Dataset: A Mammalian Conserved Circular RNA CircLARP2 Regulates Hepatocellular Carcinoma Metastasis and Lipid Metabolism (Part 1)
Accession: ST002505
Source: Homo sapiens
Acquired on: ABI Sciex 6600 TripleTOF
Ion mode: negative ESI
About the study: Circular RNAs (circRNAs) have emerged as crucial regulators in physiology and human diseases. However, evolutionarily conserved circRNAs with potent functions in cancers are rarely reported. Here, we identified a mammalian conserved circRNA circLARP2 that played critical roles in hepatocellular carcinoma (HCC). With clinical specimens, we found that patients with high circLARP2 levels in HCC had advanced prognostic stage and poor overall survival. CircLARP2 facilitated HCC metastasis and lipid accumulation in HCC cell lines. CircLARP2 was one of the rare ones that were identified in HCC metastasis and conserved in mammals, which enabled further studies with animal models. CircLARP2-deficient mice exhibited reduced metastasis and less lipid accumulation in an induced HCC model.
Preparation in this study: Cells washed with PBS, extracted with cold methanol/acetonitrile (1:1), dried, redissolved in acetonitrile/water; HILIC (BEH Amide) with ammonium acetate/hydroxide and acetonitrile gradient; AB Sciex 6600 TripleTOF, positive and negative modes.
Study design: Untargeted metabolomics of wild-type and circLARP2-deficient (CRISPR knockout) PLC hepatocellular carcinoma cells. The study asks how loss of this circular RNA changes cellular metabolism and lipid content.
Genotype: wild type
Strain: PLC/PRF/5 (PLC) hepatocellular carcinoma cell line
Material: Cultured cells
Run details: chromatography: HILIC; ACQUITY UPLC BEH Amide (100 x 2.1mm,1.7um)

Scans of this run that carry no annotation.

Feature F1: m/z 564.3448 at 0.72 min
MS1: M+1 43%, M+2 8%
564.3453 (100)
562.6208 (1)
562.5576 (1)
386.2387 (1)
386.2056 (1)
41.9989 (2)

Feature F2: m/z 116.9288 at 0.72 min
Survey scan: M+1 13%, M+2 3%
116.9264 (6)
99.9261 (100)
99.6285 (2)
83.9333 (2)

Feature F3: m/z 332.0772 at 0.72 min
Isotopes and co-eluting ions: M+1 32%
277.1748 (67)
268.0965 (67)
233.1940 (67)
205.1583 (67)
180.0319 (100)
129.0493 (33)
116.0710 (67)
93.0359 (67)
79.9561 (33)
74.0075 (33)
61.9875 (67)

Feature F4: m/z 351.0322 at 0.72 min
332.1681 (21)
287.0704 (31)
271.0680 (10)
255.2393 (100)
236.1019 (10)
233.1983 (10)
221.1592 (10)
221.1445 (10)
205.1503 (10)
180.0263 (10)
171.1346 (31)
171.0960 (10)
157.1165 (21)
116.9309 (10)
96.9580 (21)
94.9827 (21)
79.9549 (10)
61.9897 (21)
59.0095 (10)

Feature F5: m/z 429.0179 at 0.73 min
385.1211 (2)
375.2472 (7)
375.2308 (5)
375.0267 (9)
375.0023 (2)
372.0612 (7)
372.0476 (7)
371.0563 (100)
369.8987 (2)
351.2023 (2)
293.1710 (2)
277.1818 (2)
272.0776 (2)
271.0772 (7)
271.0611 (2)
157.0002 (7)
129.0541 (7)
119.9495 (2)
100.9329 (11)
93.0345 (7)
61.9886 (5)
59.0138 (9)

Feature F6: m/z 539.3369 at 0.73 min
483.2842 (5)
482.2592 (5)
391.0059 (2)
388.2407 (2)
372.0693 (2)
372.0530 (2)
371.0671 (7)
371.0455 (5)
297.2414 (2)
294.1944 (2)
294.1751 (2)
293.1807 (100)
292.2479 (2)
249.1786 (2)
237.1091 (7)
236.1019 (2)
221.1571 (5)
218.1645 (2)
151.1057 (2)
146.9614 (2)
129.0461 (2)
61.9853 (2)

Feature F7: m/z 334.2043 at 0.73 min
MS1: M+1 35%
334.1995 (100)
249.1564 (3)
226.2112 (3)
193.0494 (3)
180.0320 (3)
157.1218 (3)
129.0509 (3)
112.9824 (3)
106.9766 (3)
80.9657 (10)
79.9587 (3)
74.0099 (7)
61.9864 (3)

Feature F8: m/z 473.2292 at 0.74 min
388.2573 (38)
372.0693 (17)
371.0590 (10)
354.0573 (7)
353.3385 (7)
353.2065 (7)
353.1906 (7)
353.0375 (100)
293.1735 (7)
289.0833 (7)
273.0868 (7)
236.1019 (14)
221.1592 (14)
195.0439 (7)
157.1218 (7)
143.1084 (14)
115.0785 (7)
96.9594 (3)
93.0359 (14)
79.9599 (10)
61.9864 (3)
59.0171 (7)

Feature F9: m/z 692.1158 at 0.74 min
692.1162 (100)
473.2849 (71)
388.2683 (20)
388.2407 (20)
372.0476 (10)
371.0346 (10)
354.0520 (10)
255.2415 (10)
143.1017 (10)

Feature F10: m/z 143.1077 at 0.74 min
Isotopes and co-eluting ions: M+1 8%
61.0189 (100)

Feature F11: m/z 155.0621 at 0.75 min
130.0265 (3)
128.0520 (3)
96.9650 (14)
80.9657 (3)
79.9587 (10)
76.9728 (14)
59.0138 (100)
41.0041 (3)
40.0185 (3)

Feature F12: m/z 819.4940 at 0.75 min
770.5684 (6)
769.5585 (6)
769.5273 (4)
746.5634 (4)
745.5616 (100)
744.5338 (13)
742.5567 (4)
565.3539 (4)
564.3353 (6)
555.2495 (4)
463.3779 (6)
463.3507 (4)
327.2363 (11)
283.2574 (15)
283.2361 (4)
282.2484 (4)
281.2484 (28)
256.2325 (4)
255.2325 (9)
157.1270 (11)
116.9264 (4)
61.9853 (19)

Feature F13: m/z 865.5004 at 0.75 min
865.5107 (60)
820.5551 (6)
820.4948 (6)
820.4626 (6)
819.6135 (6)
819.5130 (100)
791.5064 (6)
770.5372 (6)
745.5463 (58)
685.4893 (3)
565.3171 (3)
537.2402 (3)
328.2335 (3)
327.2312 (6)
283.2384 (3)
282.2532 (3)
281.2437 (9)
162.9376 (3)
146.9615 (3)
119.9480 (3)
94.9211 (3)
61.9897 (3)

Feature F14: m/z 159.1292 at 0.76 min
141.0401 (14)
131.0718 (69)
130.0619 (41)
129.0591 (41)
123.8982 (55)
116.9296 (100)
114.9506 (14)
99.9220 (55)
97.9277 (14)
84.9379 (27)
81.9499 (14)
61.9887 (14)
41.9980 (14)

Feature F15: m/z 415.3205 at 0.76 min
415.3210 (100)
352.0406 (2)
335.3028 (1)
283.2837 (1)
283.2719 (1)
283.2577 (3)
263.0113 (1)
257.1919 (1)
227.1254 (1)
191.1799 (1)
158.1257 (1)
157.1202 (1)
156.9952 (2)
138.0193 (1)
137.0356 (2)
116.9280 (2)
112.0183 (1)
99.9234 (1)
96.9582 (1)
79.9588 (1)
61.9832 (1)
59.0161 (5)

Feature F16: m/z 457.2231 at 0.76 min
435.3557 (6)
435.3323 (10)
435.2854 (10)
375.2531 (6)
373.0597 (21)
372.0697 (100)
371.0622 (6)
299.1611 (6)
278.0203 (6)
255.2306 (41)
180.0397 (6)
157.1237 (23)
156.9934 (6)
152.9875 (3)
129.0543 (13)
112.9855 (3)
101.9293 (3)
100.9344 (49)
93.0319 (3)
83.0462 (3)
61.9865 (6)
59.0161 (3)

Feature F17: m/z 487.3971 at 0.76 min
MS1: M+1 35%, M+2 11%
157.1219 (100)
129.0559 (8)

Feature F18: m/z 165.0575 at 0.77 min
149.0111 (19)
138.0193 (6)
132.9834 (6)
121.0293 (36)
120.0251 (10)
94.0294 (3)
93.0333 (25)
92.0263 (16)
91.0195 (3)
80.9709 (6)
80.9646 (10)
80.9570 (3)
79.9588 (100)
77.0370 (6)
74.9912 (16)
65.9954 (6)
63.9949 (6)
63.9421 (6)
61.9898 (35)
59.0139 (3)
47.9717 (6)
41.9998 (3)

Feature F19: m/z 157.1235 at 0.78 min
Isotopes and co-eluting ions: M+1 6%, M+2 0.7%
157.1253 (78)
139.1142 (20)
131.0411 (10)
114.9399 (20)
102.0314 (10)
59.0117 (100)

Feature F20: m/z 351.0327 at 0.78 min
351.0313 (86)
337.3150 (2)
337.2995 (2)
337.2040 (5)
333.2037 (2)
293.1687 (2)
287.0682 (12)
269.0614 (2)
255.2349 (46)
236.1020 (2)
221.1488 (5)
220.1386 (2)
171.1420 (5)
157.1236 (100)
129.0542 (2)
96.9608 (5)
80.9632 (2)
79.9549 (5)
61.9875 (5)
59.0095 (2)

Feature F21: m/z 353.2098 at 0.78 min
351.2235 (7)
351.0339 (12)
336.0465 (7)
325.0515 (10)
289.0858 (22)
273.0915 (40)
272.0800 (15)
271.0727 (10)
255.2371 (15)
221.1593 (7)
195.0499 (31)
181.0629 (7)
180.0565 (5)
157.1341 (10)
157.1218 (22)
156.9950 (10)
155.9931 (5)
96.9608 (7)
93.0346 (100)
80.9645 (20)
79.9562 (60)
59.0095 (5)

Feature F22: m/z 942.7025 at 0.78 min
942.7056 (71)
883.6409 (3)
883.6033 (3)
774.5797 (3)
774.5406 (16)
774.5172 (9)
774.4468 (3)
773.6063 (9)
773.5242 (100)
773.4695 (6)
771.5519 (6)
770.5570 (55)
700.5258 (3)
328.2285 (3)
307.2594 (3)
283.2362 (3)
282.2509 (6)
281.2438 (16)
157.1236 (3)
146.9683 (6)

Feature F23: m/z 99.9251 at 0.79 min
99.9289 (33)
99.9233 (67)
83.9321 (33)
42.0044 (100)
41.9980 (100)

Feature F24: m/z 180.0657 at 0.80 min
148.0450 (3)
79.9586 (100)
61.9908 (3)

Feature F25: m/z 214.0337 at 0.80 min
148.0348 (3)
129.0524 (3)
96.9580 (3)
95.9520 (3)
85.0285 (3)
81.9562 (3)
79.9586 (17)
61.9897 (100)

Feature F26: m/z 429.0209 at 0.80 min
411.2867 (12)
375.0157 (12)
371.0940 (23)
371.0832 (12)
371.0615 (100)
305.2060 (23)
298.9954 (12)
272.0775 (12)
271.0817 (12)
255.2324 (12)
157.1199 (12)
129.0540 (23)
100.9442 (12)
100.9329 (23)
93.0318 (12)
83.0499 (12)
59.0181 (12)

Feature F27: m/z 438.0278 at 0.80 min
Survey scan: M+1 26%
433.3315 (7)
433.3080 (3)
415.3231 (10)
376.0558 (3)
375.0293 (23)
354.0571 (3)
354.0412 (7)
353.0452 (100)
281.1022 (3)
61.9864 (5)

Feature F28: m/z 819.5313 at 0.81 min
819.5206 (100)
770.5719 (5)
769.5620 (2)
769.5308 (2)
746.5898 (2)
746.5284 (2)
745.5535 (57)
744.5525 (5)
742.5448 (2)
565.3369 (3)
564.3483 (2)
353.0452 (4)
328.2307 (2)
327.2260 (5)
283.2359 (2)
282.2554 (3)
281.2483 (10)
256.2391 (3)
255.2257 (2)
61.9875 (8)

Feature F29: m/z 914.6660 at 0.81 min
914.6794 (42)
914.6539 (70)
820.5144 (9)
820.4621 (6)
819.6010 (6)
819.5165 (60)
770.5758 (9)
770.5485 (9)
746.5629 (9)
745.5459 (100)
744.5793 (9)
744.5525 (25)
742.5218 (19)
742.4988 (6)
327.2463 (6)
282.2436 (3)
281.2483 (9)
281.2294 (6)
279.2277 (3)
255.2391 (6)
157.1234 (6)
129.0556 (66)

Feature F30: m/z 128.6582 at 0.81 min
84.9482 (100)
80.9682 (50)

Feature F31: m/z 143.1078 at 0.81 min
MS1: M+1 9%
84.9456 (100)

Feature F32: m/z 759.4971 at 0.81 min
699.5623 (22)
686.5304 (11)
685.5624 (11)
685.5109 (56)
327.2310 (11)
281.2506 (100)
281.2412 (44)
267.2228 (11)
168.0439 (11)
151.0383 (11)
129.0556 (55)

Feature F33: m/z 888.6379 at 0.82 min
888.6260 (56)
800.5607 (5)
799.5909 (6)
799.5433 (18)
799.4996 (5)
773.5509 (6)
773.5197 (3)
745.5382 (3)
744.5793 (3)
744.5563 (11)
716.5669 (3)
716.5331 (10)
281.2577 (3)
129.0556 (100)

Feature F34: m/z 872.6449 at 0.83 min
872.6354 (100)
798.6221 (49)
798.5944 (61)
728.5783 (12)
700.4921 (12)
434.2242 (12)
433.3404 (37)
433.3229 (49)
416.3176 (25)
415.3147 (82)
374.2326 (12)
371.3270 (25)
281.2390 (12)
141.0182 (25)
129.0493 (49)
112.9899 (25)
112.9495 (12)
61.9853 (12)

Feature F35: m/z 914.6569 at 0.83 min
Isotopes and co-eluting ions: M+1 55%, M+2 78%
914.6501 (92)
873.4741 (9)
872.6769 (4)
872.5566 (4)
872.5317 (4)
798.6063 (13)
798.5507 (4)
770.5762 (18)
770.5528 (9)
770.5176 (4)
746.4942 (4)
744.5720 (4)
742.5757 (9)
742.5336 (22)
742.4992 (4)
699.4808 (4)
415.3118 (4)
281.2343 (4)
253.2162 (4)
157.1200 (9)
129.0573 (100)

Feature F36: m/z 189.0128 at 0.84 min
161.0366 (34)
161.0152 (34)
159.0262 (34)
145.0310 (34)
144.0394 (34)
129.0589 (66)
119.0601 (34)
118.0275 (66)
109.0312 (66)
109.0078 (34)
90.0114 (34)
79.9586 (100)
68.9942 (34)
61.9831 (34)
59.9523 (66)
59.0171 (66)

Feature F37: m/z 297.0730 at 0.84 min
279.2372 (23)
264.9858 (9)
237.0615 (9)
219.0495 (14)
183.1372 (9)
183.0155 (18)
149.0229 (9)
149.0075 (14)
132.0451 (9)
129.0589 (100)
116.9248 (5)
100.0062 (5)
96.9580 (9)
87.0041 (5)
83.0474 (5)
81.0327 (5)
80.9607 (5)
79.9574 (14)
69.0293 (5)
68.9954 (5)
61.9908 (14)
59.0117 (5)

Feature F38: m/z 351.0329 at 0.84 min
351.0311 (100)
287.0752 (22)
286.0738 (3)
275.1642 (2)
271.2207 (2)
270.0672 (1)
269.0567 (1)
259.0675 (1)
255.2325 (29)
241.0612 (1)
236.1040 (4)
221.1508 (4)
220.1427 (1)
211.0364 (2)
171.1382 (2)
157.1235 (2)
129.0557 (3)
96.9580 (2)
80.9670 (1)
79.9586 (2)
61.9886 (3)
59.0160 (2)

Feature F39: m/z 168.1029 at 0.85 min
132.8763 (25)
132.8633 (100)
121.9507 (25)
95.0115 (25)
82.9514 (75)
80.0416 (25)
79.9574 (25)
61.9886 (100)

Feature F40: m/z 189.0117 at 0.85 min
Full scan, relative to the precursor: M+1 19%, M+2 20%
129.0588 (50)
118.0274 (100)
109.0268 (50)
109.0092 (50)
79.9548 (50)
59.9534 (50)
59.0149 (50)

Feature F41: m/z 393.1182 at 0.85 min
375.0293 (15)
241.2116 (3)
241.0698 (44)
236.1083 (30)
221.1486 (100)
220.1447 (47)
218.0876 (3)
215.0829 (3)
205.1139 (3)
198.0677 (3)
198.0558 (3)
192.1094 (6)
192.0510 (3)
177.0915 (3)
157.1199 (6)
129.0588 (6)
116.9263 (3)
115.0393 (3)
96.9566 (6)
61.9875 (6)
60.9750 (6)
59.0106 (6)

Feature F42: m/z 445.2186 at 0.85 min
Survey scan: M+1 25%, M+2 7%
372.0556 (8)
371.0642 (12)
371.0534 (21)
360.2257 (12)
293.1709 (12)
275.1618 (8)
243.1249 (4)
241.0785 (4)
237.1068 (4)
236.1061 (100)
231.1684 (4)
222.1549 (8)
221.1507 (69)
220.1384 (8)
195.0536 (4)
192.1172 (4)
143.1016 (4)
129.0541 (21)
117.9282 (4)
71.0127 (12)
61.9919 (8)
59.0116 (12)

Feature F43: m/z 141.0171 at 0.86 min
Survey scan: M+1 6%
59.0181 (100)

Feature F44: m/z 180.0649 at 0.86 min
148.0416 (4)
79.9574 (100)
63.9633 (3)

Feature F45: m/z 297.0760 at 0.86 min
279.2324 (33)
253.2228 (33)
225.2189 (33)
183.0078 (33)
155.1010 (67)
140.0770 (33)
129.0556 (100)
125.0927 (33)
119.9433 (33)
116.9278 (67)
113.0944 (33)
96.9580 (33)
71.0518 (33)
61.9853 (67)

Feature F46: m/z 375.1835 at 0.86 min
375.1871 (33)
297.2728 (33)
297.2534 (67)
297.1468 (67)
279.2371 (33)
272.0867 (33)
271.0771 (67)
271.0679 (67)
236.1104 (100)
221.1549 (100)
220.1530 (67)
211.0363 (33)
180.0262 (33)
146.9495 (33)
129.0573 (67)
121.0276 (33)
80.9657 (33)
59.0127 (67)
41.9970 (33)

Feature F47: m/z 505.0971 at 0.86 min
376.0395 (26)
375.2552 (44)
375.2334 (18)
375.0293 (100)
353.0610 (26)
271.0887 (9)
221.1507 (18)
129.0493 (18)

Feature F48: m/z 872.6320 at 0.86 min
872.6434 (75)
861.6082 (25)
861.5752 (25)
861.5133 (50)
860.6475 (50)
860.5939 (100)
860.5279 (25)
860.4496 (25)
800.5926 (25)
800.5687 (50)
800.5330 (25)
798.6576 (50)
798.6020 (100)
773.5392 (100)
688.5495 (25)
309.2822 (25)
237.9449 (25)
129.0541 (50)
87.0028 (25)
61.9897 (25)

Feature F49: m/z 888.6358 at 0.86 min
888.6387 (68)
872.6724 (4)
872.6517 (4)
872.6226 (8)
872.5687 (4)
872.5147 (4)
860.6268 (4)
860.5732 (4)
860.5279 (4)
799.5513 (4)
798.5941 (16)
773.5392 (4)
745.5728 (4)
744.5909 (8)
744.5564 (16)
744.5104 (8)
716.5256 (8)
674.4784 (4)
281.2412 (4)
130.0585 (4)
129.0573 (100)

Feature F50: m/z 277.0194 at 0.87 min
258.9251 (5)
233.1533 (5)
205.1563 (7)
147.9409 (2)
147.0075 (5)
134.0419 (9)
129.0525 (2)
127.1140 (7)
127.1030 (2)
121.0323 (9)
121.0230 (2)
120.0234 (5)
111.0817 (2)
107.0522 (5)
93.0346 (100)
80.9164 (2)
79.9637 (5)
79.9562 (9)
77.0382 (35)
76.0314 (2)
65.0354 (2)
59.0160 (9)

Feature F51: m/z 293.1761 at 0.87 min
293.1759 (2)
236.1041 (30)
221.1550 (100)
220.1427 (53)
218.0940 (2)
205.1241 (2)
193.1607 (4)
192.1173 (13)
177.0879 (2)
136.0896 (2)
96.9594 (4)
71.0128 (2)

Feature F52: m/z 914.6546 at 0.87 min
914.6460 (25)
770.5764 (7)
770.5374 (3)
744.5453 (4)
742.5377 (4)
354.0494 (3)
354.0388 (4)
353.2091 (3)
353.0533 (100)
289.0762 (3)
273.0938 (10)
271.0796 (3)
197.0586 (3)
195.0518 (4)
181.0704 (3)
129.0541 (21)
93.0373 (7)
79.9562 (6)

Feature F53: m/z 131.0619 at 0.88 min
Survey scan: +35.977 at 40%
100.9315 (100)
68.9954 (100)
57.0348 (100)
55.0166 (100)
44.9559 (100)
44.0094 (100)
43.0628 (100)
43.0158 (100)

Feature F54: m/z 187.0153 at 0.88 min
159.0634 (33)
159.0546 (100)
141.0416 (33)
131.0314 (33)
129.0493 (33)
118.0428 (67)
115.0183 (67)
112.9361 (33)
107.0508 (67)
97.9999 (100)
85.0272 (33)
83.0487 (67)
79.9562 (33)
68.9966 (33)
65.9999 (33)
58.9653 (33)
57.9618 (33)
57.9575 (67)
42.9964 (33)
41.9989 (33)
40.9987 (33)

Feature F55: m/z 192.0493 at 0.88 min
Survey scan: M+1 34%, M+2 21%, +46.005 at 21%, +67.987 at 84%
177.0841 (40)
146.0261 (20)
121.0308 (40)
106.9767 (20)
99.9921 (20)
93.0346 (20)
78.9716 (20)
74.0063 (100)
71.9883 (40)
61.9886 (20)
41.9989 (40)

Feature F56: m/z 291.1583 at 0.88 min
157.1236 (67)
141.1251 (33)
129.0621 (67)
121.0339 (100)
96.9567 (33)
83.0474 (33)
80.9632 (67)
79.9562 (100)
77.0382 (67)
61.9897 (67)
41.9980 (33)

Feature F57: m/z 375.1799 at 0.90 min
375.1815 (8)
311.0688 (12)
293.1684 (8)
287.0726 (8)
272.0820 (8)
271.0770 (68)
243.0723 (8)
239.2427 (12)
237.1089 (8)
236.1039 (100)
221.1527 (100)
220.1488 (16)
193.1624 (8)
192.1210 (8)
146.9647 (12)
129.0891 (8)
129.0556 (16)
80.9189 (20)
78.9166 (12)
61.9886 (16)
59.0127 (45)
44.9964 (4)

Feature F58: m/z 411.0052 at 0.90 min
376.0448 (11)
375.0237 (85)
353.0424 (100)
333.2905 (17)
277.1862 (11)
236.1017 (6)
221.1465 (6)
205.1602 (6)
165.8941 (6)
146.9630 (6)
134.0336 (6)
120.0218 (6)
111.1453 (6)
96.9566 (6)
93.0331 (11)
80.9227 (11)
80.9138 (22)
79.9586 (6)
78.9179 (6)
77.0344 (6)
74.0244 (6)
59.0116 (6)

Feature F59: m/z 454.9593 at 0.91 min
411.3835 (2)
391.9842 (2)
377.2720 (2)
375.0237 (11)
371.0452 (4)
355.0492 (2)
354.0596 (6)
354.0411 (8)
353.0477 (100)
351.0335 (4)
337.1985 (2)
333.2879 (4)
283.2618 (2)
255.2301 (2)
129.0588 (6)
119.9464 (2)
93.0290 (2)
80.9138 (2)
78.9154 (2)
61.9908 (6)

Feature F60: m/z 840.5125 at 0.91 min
790.5770 (3)
790.5414 (3)
790.5098 (3)
781.4926 (3)
774.5632 (3)
774.5240 (8)
774.5006 (5)
773.5311 (100)
771.0983 (3)
766.5983 (3)
766.5321 (13)
745.5610 (5)
744.5446 (23)
327.2284 (3)
303.2232 (3)
281.2505 (12)
153.0063 (3)
80.9138 (5)
